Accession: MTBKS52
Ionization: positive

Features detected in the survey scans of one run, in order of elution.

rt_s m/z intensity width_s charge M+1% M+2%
684 412.214 1.6e1 5 - - -
684 243.209 7.1e0 4 - - -
684 575.266 6.1e0 3 - - -
684 140.950 5.3e0 3 - - -
685 144.991 1.0e1 7 - - -
685 169.971 7.1e0 4 - - -
686 633.203 2.7e1 12 - - -
686 101.074 1.3e1 8 - - -
686 110.019 3.9e1 238 - - -
686 111.521 2.8e1 14 - - -
686 130.969 2.1e1 9 - - -
686 115.966 1.9e1 6 - - -
686 498.315 7.1e0 3 - - -
687 141.960 4.3e1 21 - - -
687 113.965 4.1e1 4 - - -
687 140.998 1.3e1 4 - - -
687 453.252 1.1e1 4 - - -
688 532.347 4.0e1 9 - - -
688 568.231 2.3e1 8 - - -
688 560.376 1.9e1 4 - - -
688 523.990 4.1e0 5 - - -
688 546.378 2.0e1 4 - - -
688 529.223 1.0e1 3 - - -
688 159.972 9.1e0 7 - - -
689 569.236 2.3e1 8 - - -
689 286.123 1.6e1 8 - - -
689 241.883 1.5e1 4 - - -
689 407.196 6.1e0 7 - - -
689 102.031 6.1e0 9 - - -
690 100.011 1.5e1 3 - - -
690 114.971 5.4e0 4 - - -
690 186.963 4.2e1 2 - - -
690 498.323 1.0e1 4 - - -
690 598.307 1.0e1 3 - - -
690 125.967 4.1e0 4 - - -
690 302.972 4.1e0 3 - - -
691 560.367 1.2e1 6 - - -
691 338.277 1.2e1 5 - - -
691 137.966 8.1e0 5 - - -
691 269.182 6.1e0 5 - - -
692 128.953 2.2e1 7 - - -
692 101.507 8.1e0 5 - - -
692 111.521 3.0e1 21 - - -
692 153.979 9.1e0 6 - - -
693 112.523 1.5e1 7 - - -
693 452.228 8.1e0 4 - - -
693 163.111 5.1e0 7 - - -
694 130.967 2.7e1 4 - - -
694 143.960 2.5e1 16 - - -
694 113.019 1.2e1 7 - - -
694 163.988 4.1e0 5 - - -
694 337.276 3.7e1 8 - - -
694 141.001 1.5e1 8 - - -
694 470.244 1.0e1 3 - - -
695 112.956 7.3e0 3 - - -
696 139.990 3.7e1 12 - - -
696 111.983 8.3e0 7 - - -
696 147.965 6.2e0 4 - - -
696 279.236 2.9e1 4 - - -
696 527.248 1.7e1 4 - - -
696 506.274 8.1e0 4 - - -
696 490.281 3.0e0 4 - - -
697 112.519 1.6e1 7 - - -
697 165.994 1.0e1 4 - - -
697 117.954 8.4e0 4 - - -
697 102.128 5.1e0 4 - - -
697 125.968 4.1e0 5 - - -
697 333.243 3.9e1 7 - - -
698 156.994 6.1e0 4 - - -
699 128.953 2.8e1 11 - - -
699 117.961 1.4e1 5 - - -
699 144.981 6.1e0 4 - - -
700 165.987 1.3e1 5 - - -
701 186.958 3.4e1 4 - - -
701 336.264 3.0e1 3 - - -
701 115.967 2.0e1 5 - - -
701 568.228 1.4e1 4 - - -
701 113.967 4.1e1 8 - - -
701 184.988 3.0e1 4 - - -
701 153.982 7.8e0 6 - - -
702 580.297 1.4e1 3 - - -
702 125.964 6.4e0 3 - - -
702 1117.330 3.6e0 5 - - -
702 139.987 3.7e1 4 - - -
702 532.340 1.9e1 3 - - -
702 452.257 1.5e1 4 - - -
703 579.285 2.9e1 6 - - -
704 144.990 9.1e0 3 - - -
704 149.935 3.0e0 6 - - -
704 159.973 7.9e0 3 - - -
704 101.074 7.1e0 4 - - -
705 140.998 2.1e1 12 - - -
705 433.230 1.9e1 3 - - -
705 537.303 3.0e1 6 - - -
705 471.257 1.7e1 8 - - -
705 145.956 1.3e1 5 - - -
705 114.974 7.1e0 6 - - -
705 634.193 4.1e0 7 - - -
706 130.969 2.2e1 12 - - -
706 571.245 9.1e0 6 - - -
